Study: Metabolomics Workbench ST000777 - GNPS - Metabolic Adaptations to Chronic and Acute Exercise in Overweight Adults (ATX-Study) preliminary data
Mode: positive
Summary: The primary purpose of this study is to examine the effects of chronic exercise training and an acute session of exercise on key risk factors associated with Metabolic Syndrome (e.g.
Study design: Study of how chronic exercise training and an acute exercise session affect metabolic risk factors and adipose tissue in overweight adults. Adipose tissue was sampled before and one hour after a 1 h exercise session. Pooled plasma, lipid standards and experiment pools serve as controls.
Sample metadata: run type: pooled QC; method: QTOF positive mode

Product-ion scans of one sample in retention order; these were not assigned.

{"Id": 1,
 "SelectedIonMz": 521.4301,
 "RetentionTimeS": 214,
 "masses": [521.4305, 184.0715, 59.0645],
 "heights": [100, 5, 3]}

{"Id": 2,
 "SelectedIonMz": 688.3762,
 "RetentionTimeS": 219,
 "masses": [688.3676, 671.3427, 551.2798, 431.2240, 105.0718, 403.2114, 285.1703, 549.2797, 337.1332, 653.1172, 503.2958, 391.1892, 119.0461, 549.2626],
 "heights": [100, 75, 56, 25, 13, 10, 7, 6, 6, 6, 5, 4, 4, 4]}

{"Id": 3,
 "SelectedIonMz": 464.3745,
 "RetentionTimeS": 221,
 "masses": [464.3716, 74.0968, 447.2749, 429.0925, 341.0142, 343.0175, 447.2996, 447.3362, 431.0841, 429.3806, 423.3391, 88.1112, 342.0213, 298.1569],
 "heights": [100, 22, 18, 15, 13, 10, 9, 9, 9, 7, 7, 4, 4, 4]}

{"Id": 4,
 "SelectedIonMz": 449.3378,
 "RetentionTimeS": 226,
 "masses": [449.3381, 59.0627],
 "heights": [100, 29]}

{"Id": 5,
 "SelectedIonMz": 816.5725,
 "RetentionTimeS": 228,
 "masses": [816.5750, 798.5617, 184.0724, 756.4012, 676.4316, 185.0757],
 "heights": [100, 20, 13, 1, 1, 1]}

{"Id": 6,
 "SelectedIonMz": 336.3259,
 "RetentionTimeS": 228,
 "masses": [336.3250, 319.3019, 161.1306, 55.0577, 83.0882, 81.0724, 67.0573],
 "heights": [100, 40, 13, 8, 7, 6, 2]}

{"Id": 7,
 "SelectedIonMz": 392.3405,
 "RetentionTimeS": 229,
 "masses": [149.0232, 150.0264, 167.0330, 280.1634, 168.0375, 71.0876, 279.1560, 113.1347, 262.1525, 57.0721, 121.0283],
 "heights": [100, 51, 12, 7, 7, 4, 3, 2, 2, 2, 2]}

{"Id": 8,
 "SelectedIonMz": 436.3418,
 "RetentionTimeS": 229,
 "masses": [436.3389, 391.2882, 149.0224, 279.1621, 261.1513, 167.0331, 391.2658, 167.0416, 279.1452, 271.9687],
 "heights": [100, 56, 36, 18, 10, 9, 6, 6, 5, 2]}

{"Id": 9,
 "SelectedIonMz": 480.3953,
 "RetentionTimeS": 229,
 "masses": [480.4004, 88.1143, 344.9421, 89.1167, 89.1097],
 "heights": [100, 24, 8, 7, 4]}

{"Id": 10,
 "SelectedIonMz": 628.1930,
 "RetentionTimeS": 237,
 "masses": [628.1974, 371.1035, 355.0707, 445.1245, 281.0526, 341.0180, 223.0618, 429.0923, 266.9995, 207.0309, 593.1583, 297.0778, 389.1125, 241.0698],
 "heights": [100, 95, 80, 34, 24, 18, 16, 14, 9, 8, 8, 7, 6, 3]}

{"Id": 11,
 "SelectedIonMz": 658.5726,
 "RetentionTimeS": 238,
 "masses": [598.4227, 317.1805, 100.1132, 318.1830, 599.4291, 319.1918, 597.4305, 597.4075, 268.1264, 611.1398, 595.4110, 267.1110, 184.0687, 623.4466],
 "heights": [100, 8, 6, 6, 5, 4, 4, 4, 3, 3, 3, 2, 2, 2]}

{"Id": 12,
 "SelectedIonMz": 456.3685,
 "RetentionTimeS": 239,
 "masses": [439.3438, 351.3310, 456.3750, 333.3126, 361.3156, 127.0765, 421.3294, 207.1751, 299.2648, 125.1302, 57.0671, 377.3352, 343.3084, 327.2220],
 "heights": [100, 67, 66, 29, 19, 8, 8, 8, 5, 4, 4, 3, 2, 2]}

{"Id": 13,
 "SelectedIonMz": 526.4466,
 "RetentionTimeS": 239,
 "masses": [526.4467, 88.1127],
 "heights": [100, 46]}

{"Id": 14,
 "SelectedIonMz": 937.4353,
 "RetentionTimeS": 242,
 "masses": [885.3723, 937.4434, 902.3995, 902.3770, 886.3425, 807.3209, 807.3475, 886.4068, 902.4349, 649.2091, 907.3338, 903.4059, 885.3066],
 "heights": [100, 18, 14, 7, 7, 7, 6, 6, 5, 4, 4, 3, 3]}

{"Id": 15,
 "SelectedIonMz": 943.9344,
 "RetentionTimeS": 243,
 "masses": [885.3690, 905.3424, 886.3698, 59.0629, 904.8428, 902.3984, 887.3806, 904.3337, 903.4012, 943.9338, 689.2413, 935.8580, 768.3165, 553.4294],
 "heights": [100, 71, 60, 25, 24, 16, 12, 11, 9, 6, 4, 4, 4, 4]}

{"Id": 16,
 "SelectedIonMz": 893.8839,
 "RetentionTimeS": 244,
 "masses": [885.3629, 503.4576, 807.3320, 767.2935, 886.3702, 689.2445, 807.2867, 503.3947, 689.2206, 119.0876, 893.8915, 571.1559, 807.3606],
 "heights": [100, 15, 11, 9, 8, 6, 5, 5, 2, 2, 2, 1, 1]}

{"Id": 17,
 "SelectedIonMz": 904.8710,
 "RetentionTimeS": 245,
 "masses": [887.3756, 888.3749, 885.3677, 769.2896, 809.3283, 886.3721, 904.8690, 768.2941, 691.2485, 808.3231, 690.2488, 651.2137, 650.2159, 767.2867],
 "heights": [100, 19, 12, 7, 6, 5, 5, 3, 2, 2, 2, 1, 1, 1]}

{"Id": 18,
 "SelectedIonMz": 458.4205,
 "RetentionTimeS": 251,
 "masses": [458.4234, 88.1129, 398.2980, 397.2952, 286.1633, 441.3088, 398.0701, 337.0208, 173.0446, 423.2730, 393.0327, 132.1404, 441.3924, 88.0776],
 "heights": [100, 79, 60, 11, 8, 7, 6, 6, 5, 5, 5, 5, 3, 3]}

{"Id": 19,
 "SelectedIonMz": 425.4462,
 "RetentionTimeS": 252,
 "masses": [88.1135, 102.1257, 240.1546, 59.0657, 407.2611, 295.2061, 279.1583, 408.3420, 365.1444, 239.1583, 407.2233, 244.9102, 407.3871, 239.1492],
 "heights": [100, 40, 39, 34, 29, 25, 24, 22, 21, 17, 14, 11, 7, 6]}

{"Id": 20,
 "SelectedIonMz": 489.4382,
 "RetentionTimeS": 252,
 "masses": [489.4443, 317.1073, 416.3458, 472.3275, 160.9877, 204.9781, 472.3480, 377.1175, 416.3641, 123.1136, 406.2412, 99.0915, 273.1126, 123.0431],
 "heights": [100, 32, 14, 12, 9, 9, 6, 5, 4, 4, 3, 3, 2, 1]}

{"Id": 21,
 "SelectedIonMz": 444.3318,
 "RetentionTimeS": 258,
 "masses": [444.3381, 427.3026, 315.1785, 427.3461, 175.9107, 371.2312, 165.0865, 279.9627, 384.2882, 217.9674, 277.2199, 233.1857, 217.9466, 278.0260],
 "heights": [100, 94, 76, 18, 13, 13, 11, 10, 10, 9, 8, 8, 7, 6]}

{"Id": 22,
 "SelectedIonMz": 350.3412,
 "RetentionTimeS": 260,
 "masses": [112.0745, 98.9834, 69.0741, 315.9341],
 "heights": [100, 35, 29, 21]}

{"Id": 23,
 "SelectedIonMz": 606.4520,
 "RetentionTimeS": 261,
 "masses": [606.4523, 184.0715, 588.4341, 104.1072],
 "heights": [100, 25, 5, 3]}

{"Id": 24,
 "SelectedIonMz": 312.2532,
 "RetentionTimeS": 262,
 "masses": [239.1506, 89.0586, 183.0999, 73.0332, 295.1806, 133.0885, 87.0475],
 "heights": [100, 61, 52, 33, 22, 15, 12]}

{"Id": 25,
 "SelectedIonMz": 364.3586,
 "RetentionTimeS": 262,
 "masses": [364.3599, 242.0339, 97.1045, 263.1443, 198.9773, 329.1987, 125.1017],
 "heights": [100, 10, 7, 5, 5, 3, 2]}

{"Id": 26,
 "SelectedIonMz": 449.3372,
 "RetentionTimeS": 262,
 "masses": [449.3398, 59.0633],
 "heights": [100, 29]}

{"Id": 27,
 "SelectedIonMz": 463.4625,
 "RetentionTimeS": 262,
 "masses": [463.4656, 446.1198, 342.0323, 390.3649, 428.3567, 390.3824, 59.0589, 390.4012, 324.3231, 179.0660],
 "heights": [100, 12, 10, 8, 6, 5, 3, 3, 3, 2]}

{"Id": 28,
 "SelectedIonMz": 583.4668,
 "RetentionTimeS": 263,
 "masses": [583.4719, 583.3470, 583.4023, 583.5124, 583.2872, 583.2730],
 "heights": [100, 21, 21, 9, 9, 3]}

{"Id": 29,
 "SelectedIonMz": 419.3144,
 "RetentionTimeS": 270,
 "masses": [149.0257, 275.1616, 293.1779, 197.0810, 149.0167, 238.8751, 88.1152, 71.0843, 167.0286, 127.1493],
 "heights": [100, 48, 23, 19, 18, 14, 8, 8, 6, 5]}

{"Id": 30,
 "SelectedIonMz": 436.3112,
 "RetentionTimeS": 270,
 "masses": [391.2863, 436.3104, 376.2855, 149.0210, 324.2296, 296.1871, 271.9804, 167.0376, 352.2424, 279.1564, 154.0559, 57.0745, 71.0873, 310.2120],
 "heights": [100, 93, 59, 45, 17, 14, 10, 8, 7, 5, 5, 4, 3, 2]}
